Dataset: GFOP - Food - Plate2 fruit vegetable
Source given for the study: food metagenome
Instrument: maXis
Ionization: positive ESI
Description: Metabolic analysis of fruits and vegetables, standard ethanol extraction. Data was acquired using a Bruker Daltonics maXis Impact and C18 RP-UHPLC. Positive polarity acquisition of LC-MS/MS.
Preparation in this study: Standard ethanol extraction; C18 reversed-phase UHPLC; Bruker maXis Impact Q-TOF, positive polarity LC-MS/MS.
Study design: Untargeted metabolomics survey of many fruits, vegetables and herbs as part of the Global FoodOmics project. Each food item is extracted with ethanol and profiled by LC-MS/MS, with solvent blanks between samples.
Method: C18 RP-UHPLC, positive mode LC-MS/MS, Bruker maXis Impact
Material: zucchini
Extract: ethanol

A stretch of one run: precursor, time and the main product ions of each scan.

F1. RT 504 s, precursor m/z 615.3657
67.0547	25
93.0716	24
109.1005	272
110.1038	40
119.0833	37
121.1002	91
133.1033	37
135.1166	46
137.1321	24
145.0996	46
155.0111	37
155.1064	110
167.1075	27
173.1198	94
181.1252	28
183.0426	74
221.1534	25
229.1429	91
261.2184	51
335.2562	42
364.2429	27
489.3568	999
490.3613	448
491.3697	75

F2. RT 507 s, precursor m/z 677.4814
184.0725	108
365.1347	57
660.3430	19
677.4806	999

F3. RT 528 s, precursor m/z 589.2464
447.2213	5
460.2243	12
461.2372	7
470.2112	6
471.2191	11
472.2282	11
473.2326	9
485.2343	32
486.2385	14
487.2483	13
489.3586	6
501.2303	7
505.2224	11
513.2308	5
516.2170	10
529.2231	107
530.2294	90
531.2360	43
532.2423	22
533.2567	96
534.2640	15
561.2488	10
564.2441	5
565.2845	7
589.2459	999

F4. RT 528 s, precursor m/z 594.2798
460.2236	37
461.2348	33
492.2542	15
505.2265	33
531.2357	15
533.2565	306
534.2595	111
535.2650	23
564.2384	19
565.2790	20
591.2578	131
592.2633	55
594.2795	999

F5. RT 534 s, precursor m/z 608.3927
95.0870	34
97.1020	34
124.1121	68
127.0117	30
152.1060	56
170.1167	93
183.0428	216
201.0524	93
226.1438	389
227.1473	39
239.2350	61
244.1543	999
245.1572	176
272.1898	31
313.2756	384
314.2784	113
421.2698	46
464.3773	46
482.3849	676
483.3839	303
484.3950	64

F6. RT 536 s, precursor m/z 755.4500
81.0699	28
111.0421	28
135.1193	37
137.0590	279
147.1197	35
149.0974	23
179.1071	22
183.0415	53
203.1781	38
221.1913	23
231.1732	102
232.1807	30
249.1861	151
250.1866	37
277.1797	999
278.1836	210
295.1903	59
335.2561	82
336.2632	37
351.2144	57
611.4323	992
612.4369	355
613.4418	111
614.4371	32
629.4403	113
630.4450	45

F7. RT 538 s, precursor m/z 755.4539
111.0450	85
133.1032	31
137.0593	229
138.0659	43
184.0737	40
193.1211	53
203.1773	33
205.1980	33
231.1742	97
249.1872	206
250.1879	39
277.1801	999
278.1858	143
295.1918	128
335.2576	120
351.2179	113
352.2110	29
611.4316	873
612.4337	393
613.4416	107
614.4452	26
629.4380	72
629.5538	44
752.5366	31

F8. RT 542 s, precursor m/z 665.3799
83.0872	47
95.0881	51
148.9984	403
465.2394	69
517.3899	129
518.3931	64
523.4410	84
536.4221	118
539.3708	999
540.3748	322
541.3767	111
557.3810	53
622.0247	55
665.3794	715

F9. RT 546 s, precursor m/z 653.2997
337.0323	28
337.1045	582
338.1113	58
494.2668	28
503.2480	35
521.2589	59
526.3579	27
529.3926	57
565.2462	999
566.2504	386
567.2531	71
594.2837	86
607.2544	122
608.2620	33
653.3021	499

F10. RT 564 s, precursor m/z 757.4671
105.0695	29
131.0857	25
135.1170	31
137.0597	262
137.1305	20
138.0602	20
165.0924	33
184.0759	20
193.1258	21
203.1809	35
221.1886	21
231.1754	64
249.1849	187
250.1903	29
263.2351	33
277.1799	999
278.1840	200
279.1837	32
295.1894	73
321.2402	25
335.2599	57
337.2747	133
338.2796	31
351.2153	66
352.2163	29
611.4401	36
613.4474	923
614.4519	419
615.4600	90
616.4579	23
631.4578	79
632.4651	37
755.4641	27

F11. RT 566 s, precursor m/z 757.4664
81.0689	33
111.0439	25
125.0593	26
135.1171	24
137.0598	265
137.1334	33
165.0846	23
183.0421	50
203.1841	28
221.1901	28
231.1753	113
241.1592	25
249.1560	36
249.1854	174
250.1904	49
277.1793	999
278.1826	188
279.1945	25
295.1889	74
335.2612	26
337.2760	111
351.2180	72
352.2175	29
530.3722	24
583.4016	54
584.4004	28
611.4329	30
612.4254	25
613.4481	968
614.4487	366
615.4535	76
629.4512	24
631.4554	135
632.4644	50
755.4597	46

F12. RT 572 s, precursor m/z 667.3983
148.9987	305
165.1247	33
277.1812	53
335.1863	85
338.2848	35
519.4006	117
520.4141	31
521.4214	43
539.3778	32
541.3265	37
541.3888	999
542.3924	359
543.3954	98
559.4037	104
664.4427	60
664.9442	71
665.3839	37
665.4422	52
667.3992	847

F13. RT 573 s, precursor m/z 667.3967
148.9975	435
277.1798	51
278.1846	39
333.2049	39
335.1847	182
335.2572	41
336.1916	49
337.2798	44
387.1553	68
391.2038	105
467.2577	75
519.4054	71
520.4116	44
521.4058	42
539.4088	33
541.3878	999
542.3216	34
542.3943	467
543.3863	54
559.3953	86
560.4019	39
599.4346	78
600.4298	46
664.4331	32
664.9351	32
667.4022	833

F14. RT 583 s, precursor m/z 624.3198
461.2346	20
561.2888	222
562.2916	98
593.2798	35
621.3103	999
622.0312	115
622.3134	515

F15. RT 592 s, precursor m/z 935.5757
261.2208	6
311.2600	19
312.2690	11
335.2570	21
572.4867	6
657.3478	26
658.3527	16
681.3478	31
682.3598	7
773.5176	9
935.5753	999

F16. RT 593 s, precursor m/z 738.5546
107.0869	28
121.1000	45
135.1179	28
138.0648	24
277.1812	72
278.1839	56
279.1872	26
304.2659	37
335.2650	32
589.4360	25
590.4508	40
591.4124	26
591.4570	90
592.4575	19
595.4736	393
596.4781	204
597.4814	24
601.4407	23
736.4766	26
738.5521	999

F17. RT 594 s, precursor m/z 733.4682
121.1042	27
123.1192	25
137.0612	226
138.0615	32
183.0429	43
203.1786	44
221.1917	29
231.1752	105
249.1855	179
250.1917	36
277.1808	907
278.1855	179
295.1896	72
313.2738	69
314.2753	23
351.2206	72
421.2728	25
589.4484	999
590.4539	380
591.4539	118
595.4720	143
596.4778	52
604.5424	30
607.4048	64
607.4641	96
608.4022	20
608.4600	47

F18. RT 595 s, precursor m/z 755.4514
95.0874	35
147.1149	20
148.9983	33
184.0751	77
261.2198	27
273.1902	21
277.1811	42
317.1756	58
335.1831	55
335.2580	26
373.2029	77
415.2247	25
461.2585	34
499.2059	25
571.4404	37
611.4644	26
612.4473	24
613.4498	38
615.5150	28
616.5058	25
627.4615	31
627.5276	23
629.4410	999
629.5612	23
630.3368	22
630.4481	394
631.4460	118
647.4590	50
648.4619	20
752.5259	39
755.4509	999

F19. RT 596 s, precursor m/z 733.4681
108.0871	26
109.1030	21
135.1152	25
137.0595	240
183.0430	34
201.0530	20
231.1743	88
249.1853	209
250.1879	31
277.1810	850
278.1828	158
279.1856	32
295.1904	52
296.1936	25
313.2759	99
351.2178	96
352.2198	27
421.2709	21
550.4899	32
589.4490	999
590.4520	412
591.4550	67
595.4753	80
607.4000	58
607.4582	80
608.4614	48

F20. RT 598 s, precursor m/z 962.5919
335.2626	11
337.2747	13
681.3517	69
682.3485	24
683.3593	64
684.3735	19
799.5375	15
962.5931	999

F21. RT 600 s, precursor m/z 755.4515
137.0610	124
148.9954	115
184.0739	123
249.1494	216
267.1604	80
268.1633	36
277.1753	89
293.2105	44
317.1742	58
335.1840	35
337.2722	37
373.2003	42
443.2599	32
461.2652	41
531.4104	34
572.4398	32
585.4169	190
586.4250	121
593.4500	51
611.4330	136
612.4300	42
615.4443	75
627.4641	133
628.4675	49
629.4421	999
630.4459	433
631.4537	199
632.4554	50
633.4193	256
634.4181	86
647.4496	69
741.4501	70
752.5099	75
753.4700	77
753.5361	58
755.4523	878

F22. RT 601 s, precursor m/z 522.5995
270.3158	15
522.6004	999

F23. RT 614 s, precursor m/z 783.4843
81.0697	23
95.0859	24
109.1000	31
111.0455	34
135.1160	26
137.0594	279
183.0457	33
184.0737	635
185.0784	135
186.0767	53
203.1800	39
231.1746	82
249.1848	196
250.1903	38
277.1805	986
278.1837	207
295.1898	62
335.2577	60
351.2214	47
611.4327	999
612.4355	427
613.4340	102
653.4741	38
654.4445	36
655.4816	39
657.4747	234
658.4777	95
659.4880	24
659.5967	73
660.6038	32
661.5005	39
779.5447	31
780.5480	72
781.4820	31
781.5459	46
783.4789	32

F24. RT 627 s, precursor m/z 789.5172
183.0431	8
184.0735	10
239.2366	9
240.2432	10
261.2190	7
262.2215	7
277.1813	11
329.2471	21
335.2676	16
337.2808	14
375.2538	63
376.2594	22
385.2776	14
437.2548	9
573.4917	12
613.4659	9
645.4575	10
655.5067	8
660.6032	10
665.5229	10
666.5291	7
666.6483	9
667.4634	22
668.4593	11
763.0150	16
785.5181	92
786.0178	300
786.5206	202
787.0270	68
787.5211	38
789.5186	999

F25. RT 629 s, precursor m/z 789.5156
95.0893	27
123.1155	24
148.9964	27
179.1453	23
184.0691	32
261.2209	59
263.2365	56
277.1822	25
329.2469	32
333.2502	28
335.2608	291
337.2748	370
338.2777	37
385.2725	42
597.4903	99
601.5247	26
603.5370	73
613.4535	64
615.5038	66
645.4544	25
660.5958	25
661.4794	24
663.4802	33
663.5234	30
665.5248	28
666.5213	25
667.4592	70
668.4758	28
762.5221	25
763.0146	41
785.5167	246
786.0204	999
786.5200	630
787.0223	282
787.5201	96
789.5178	134

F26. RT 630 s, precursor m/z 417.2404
95.0852	34
109.1018	28
123.0791	40
135.0817	51
135.1221	20
137.0604	22
145.0994	27
149.0978	36
150.0653	119
151.0755	999
152.0804	137
153.0532	22
153.0838	20
165.0904	26
167.0040	21
174.9894	31
175.0753	25
177.0927	225
178.0957	27
191.1049	146
192.1112	31
205.1240	70
206.1249	27
251.0452	43
414.3529	54
415.3627	37

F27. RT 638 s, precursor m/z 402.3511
108.0586	30
109.0672	28
110.0737	28
121.0660	31
123.0440	37
136.0521	329
137.0599	999
138.0671	443
139.0687	46
149.0616	34
149.1004	34
150.0671	165
151.0756	45
159.0835	33
163.0764	101
164.0796	25
177.0919	743
178.0968	91
191.1098	76
192.1128	26
206.1302	25
359.2976	20
402.3509	575

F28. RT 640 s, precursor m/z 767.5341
109.1023	35
119.0864	29
121.1013	34
123.1178	34
135.1167	54
137.1357	25
141.0187	27
147.1169	23
149.1333	30
159.1171	39
173.1318	47
184.0780	22
187.1460	27
233.2308	23
239.2361	81
243.2130	101
257.2520	24
261.2220	443
262.2256	94
303.2356	27
313.2754	999
314.2786	202
315.2821	25
317.2496	50
335.2594	749
336.2635	174
337.2695	31
353.2711	23
401.2366	27
437.2567	26
493.2797	22
511.2977	35
573.4896	273
574.4958	94
591.5032	97
592.5059	31

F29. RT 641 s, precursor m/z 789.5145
137.0598	17
184.0745	11
249.1869	8
261.2249	19
277.1805	32
278.1824	9
313.2751	13
314.2816	7
329.2499	26
335.2599	26
336.2702	11
339.2922	19
385.2724	13
483.2951	14
505.2780	12
511.2898	68
512.2974	20
533.2751	109
534.2825	31
535.2806	9
575.4948	7
603.5352	11
613.4849	36
614.4537	33
617.5251	10
655.4867	7
660.4894	8
663.4983	13
664.5122	13
665.4415	9
665.4954	9
785.4968	10
786.0069	18
786.5193	18
787.5383	42
789.5168	999

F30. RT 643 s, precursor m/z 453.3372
187.0377	999
188.0417	100
205.0477	75
453.3377	128

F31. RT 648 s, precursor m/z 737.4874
95.0878	35
109.1018	42
120.9673	93
121.1019	25
123.1163	26
133.1019	25
135.1174	26
147.1163	25
164.0088	189
219.1743	31
245.2310	22
263.2368	118
275.2014	48
277.1815	62
277.2187	29
304.2675	36
306.2819	42
335.2642	33
337.2744	65
437.2107	25
573.4906	111
574.4918	55
595.4735	182
596.4776	61
597.4878	31
599.5072	999
600.5085	299
601.5157	25
611.4702	210
612.4765	85
613.4530	51
693.4523	81
694.4591	27
737.4921	79

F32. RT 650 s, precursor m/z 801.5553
184.0732	8
263.2383	7
277.1801	22
313.2761	8
337.2752	18
338.2798	14
339.2814	8
347.2599	10
499.3318	6
519.2994	10
521.3126	130
522.3160	31
523.3220	19
573.4936	5
613.4542	30
614.4518	8
659.4917	6
673.6170	5
674.5290	13
675.5300	14
676.5325	7
681.4832	25
699.5059	5
741.4488	6
799.4891	19
801.5551	999

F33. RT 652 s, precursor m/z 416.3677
122.0727	22
123.0812	32
150.0682	186
151.0761	999
152.0815	151
164.0842	28
177.0920	63
191.1076	193
192.1114	26
205.1237	34
416.3677	308

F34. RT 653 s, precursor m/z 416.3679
122.0736	22
123.0813	31
150.0687	185
151.0765	999
152.0813	143
164.0841	26
177.0928	62
191.1080	170
192.1112	22
205.1236	28
416.3681	248

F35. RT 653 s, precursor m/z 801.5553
149.0002	5
261.2244	6
277.1814	9
318.2820	17
335.2657	12
336.2700	7
339.2893	15
340.2992	7
347.2538	7
362.2707	40
363.2720	5
380.2822	37
381.2835	8
519.2982	76
520.3057	22
521.3121	15
522.3215	5
523.3257	60
524.3292	20
525.3306	8
588.4908	5
613.4597	9
619.4899	6
673.4802	5
674.5407	98
675.5449	32
676.5455	12
678.4925	6
681.4740	14
692.5435	5
799.4855	39
801.5553	999

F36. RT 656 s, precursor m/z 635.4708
109.0999	31
301.2081	38
335.2613	111
336.2649	42
357.2422	45
633.4330	34
635.4714	999

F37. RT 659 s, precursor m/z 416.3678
150.0689	192
151.0760	999
152.0816	109
177.0931	84
191.1072	179
414.3249	47
416.3687	290

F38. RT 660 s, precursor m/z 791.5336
148.9983	61
179.1446	27
183.0436	36
184.0728	30
277.1840	26
329.2500	77
335.2620	31
349.1319	31
385.2752	63
386.2897	26
387.2919	27
403.2880	33
511.2895	76
535.2872	69
536.2957	38
589.4488	36
615.5037	41
616.4681	25
663.5045	75
664.5081	31
667.4950	26
669.5016	42
773.4849	50
774.4752	38
789.5509	76
791.5374	999

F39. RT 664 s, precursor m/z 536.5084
94.0674	41
109.0999	22
250.2549	80
251.2586	33
256.2664	38
262.2551	999
263.2581	238
280.2653	194
281.2704	48
282.2826	96
336.8044	20
381.8060	32
489.8085	22
518.4958	48

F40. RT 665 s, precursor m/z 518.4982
250.2531	144
262.2557	999
263.2599	273
270.3134	212
515.3798	182
